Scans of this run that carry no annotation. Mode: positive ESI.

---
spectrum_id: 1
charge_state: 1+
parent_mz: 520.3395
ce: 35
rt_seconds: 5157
mz_values: [184.0559,185.0216,186.0635,502.5630,504.3889]
intensity_values: [401,180,122,43,1000]

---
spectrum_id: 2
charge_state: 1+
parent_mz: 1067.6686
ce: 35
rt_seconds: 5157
mz_values: [480.9099,520.2505,789.6175,866.4259,937.5614,953.5551,1024.8108,1041.9012,1050.0876,1051.0984]
intensity_values: [735,437,624,537,845,657,822,786,1000,917]

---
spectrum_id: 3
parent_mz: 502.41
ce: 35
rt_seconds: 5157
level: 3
mz_values: [443.3708]
intensity_values: [1000]

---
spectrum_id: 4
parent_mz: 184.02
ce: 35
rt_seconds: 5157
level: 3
mz_values: [59.9480,85.9974,124.9844,166.1102]
intensity_values: [102,1000,573,83]

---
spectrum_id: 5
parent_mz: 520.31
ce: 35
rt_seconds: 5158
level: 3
mz_values: [184.0963,502.5197]
intensity_values: [771,1000]

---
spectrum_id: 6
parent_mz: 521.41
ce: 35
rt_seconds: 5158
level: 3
mz_values: [184.1163,185.1140,503.4710]
intensity_values: [587,42,1000]

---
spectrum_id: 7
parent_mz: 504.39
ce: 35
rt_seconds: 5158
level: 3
mz_values: [155.1139,162.8316,203.1502,260.0760,263.2798,444.2720,445.3224,476.6176]
intensity_values: [51,95,49,68,61,56,1000,51]

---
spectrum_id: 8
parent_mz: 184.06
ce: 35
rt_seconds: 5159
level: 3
mz_values: [59.9330,85.8689,124.8657,166.3083]
intensity_values: [55,1000,356,45]

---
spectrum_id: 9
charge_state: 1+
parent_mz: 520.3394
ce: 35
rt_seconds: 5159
mz_values: [183.9631,502.4543]
intensity_values: [704,1000]

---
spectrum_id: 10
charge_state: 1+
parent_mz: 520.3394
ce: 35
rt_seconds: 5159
mz_values: [183.9818,502.4283,503.4209]
intensity_values: [588,1000,171]

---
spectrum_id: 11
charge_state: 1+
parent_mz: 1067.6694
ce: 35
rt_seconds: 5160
mz_values: [520.5125,521.7021,640.2471,677.5844,678.5016,936.0432,1036.6191,1039.3157,1040.8423,1041.5889]
intensity_values: [353,658,390,389,446,570,1000,977,439,417]

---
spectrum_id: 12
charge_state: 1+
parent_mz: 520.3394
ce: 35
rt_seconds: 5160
mz_values: [184.0094,185.0034,186.0501,502.4589,503.7667,504.4650]
intensity_values: [470,169,110,55,116,1000]

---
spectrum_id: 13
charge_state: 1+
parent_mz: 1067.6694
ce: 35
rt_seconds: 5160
mz_values: [518.4064,520.4513,677.1309,759.5198,787.6940,832.8887,878.3531,954.8734,1050.7336,1056.9814]
intensity_values: [246,246,544,393,868,236,223,246,1000,863]

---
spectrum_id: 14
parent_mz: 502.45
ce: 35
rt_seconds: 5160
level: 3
mz_values: [443.3750]
intensity_values: [1000]

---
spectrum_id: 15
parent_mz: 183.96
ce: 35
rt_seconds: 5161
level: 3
mz_values: [59.9209,85.9710,124.9645]
intensity_values: [81,1000,495]

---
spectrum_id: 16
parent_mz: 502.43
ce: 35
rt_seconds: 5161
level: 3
mz_values: [443.2738,444.4126]
intensity_values: [1000,59]

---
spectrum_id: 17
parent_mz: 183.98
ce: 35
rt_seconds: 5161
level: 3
mz_values: [59.9597,85.8854,124.9886,166.0030]
intensity_values: [111,1000,444,81]

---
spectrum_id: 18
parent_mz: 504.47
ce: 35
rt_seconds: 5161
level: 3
mz_values: [265.1562,444.4193,445.4483]
intensity_values: [68,205,1000]

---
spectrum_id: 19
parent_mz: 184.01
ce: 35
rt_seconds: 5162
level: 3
mz_values: [59.6757,85.9566,124.8686,165.9612]
intensity_values: [102,1000,497,55]

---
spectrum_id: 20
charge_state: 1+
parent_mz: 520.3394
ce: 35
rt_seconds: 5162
mz_values: [184.0057,502.5233]
intensity_values: [740,1000]

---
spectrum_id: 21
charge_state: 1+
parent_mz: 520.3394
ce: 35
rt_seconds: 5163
mz_values: [184.0397,502.4351,503.5063]
intensity_values: [581,1000,172]

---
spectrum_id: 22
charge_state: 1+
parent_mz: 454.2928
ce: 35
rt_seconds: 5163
mz_values: [313.3251,393.1472,436.2060]
intensity_values: [416,48,1000]

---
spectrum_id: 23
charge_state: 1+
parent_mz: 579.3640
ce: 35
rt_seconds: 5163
mz_values: [370.2269,398.2313]
intensity_values: [85,1000]

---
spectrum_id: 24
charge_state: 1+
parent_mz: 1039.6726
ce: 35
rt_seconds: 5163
mz_values: [502.4452,503.4396,504.4698,520.3973,521.3638,522.4259,534.3867,535.4401,703.4717,704.4609]
intensity_values: [292,358,81,1000,892,146,56,61,95,155]

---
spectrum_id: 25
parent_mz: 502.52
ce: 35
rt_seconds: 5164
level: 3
mz_values: [443.4075]
intensity_values: [1000]

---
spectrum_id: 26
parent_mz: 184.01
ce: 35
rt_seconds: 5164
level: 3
mz_values: [86.0414,124.9752,166.0887]
intensity_values: [1000,355,102]

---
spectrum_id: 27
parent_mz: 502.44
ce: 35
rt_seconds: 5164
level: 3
mz_values: [443.2943,444.3614]
intensity_values: [1000,95]

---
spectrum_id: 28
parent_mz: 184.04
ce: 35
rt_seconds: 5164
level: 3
mz_values: [59.8775,85.9051,124.8873]
intensity_values: [69,1000,326]

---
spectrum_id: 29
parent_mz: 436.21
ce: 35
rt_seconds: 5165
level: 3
mz_values: [282.4303,393.2339,418.2943]
intensity_values: [51,1000,53]

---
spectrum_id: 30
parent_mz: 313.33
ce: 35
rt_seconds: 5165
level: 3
mz_values: [95.0089,109.1152,121.1463,122.9531,150.9500,159.0694,178.8782,221.3255,239.2956,257.2038]
intensity_values: [423,336,335,257,139,105,179,129,367,1000]

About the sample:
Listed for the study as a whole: food metagenome, blank sample
MS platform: LTQ-FT (Thermo Fisher Scientific)
Run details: food: Natto; organism: food metagenome
Data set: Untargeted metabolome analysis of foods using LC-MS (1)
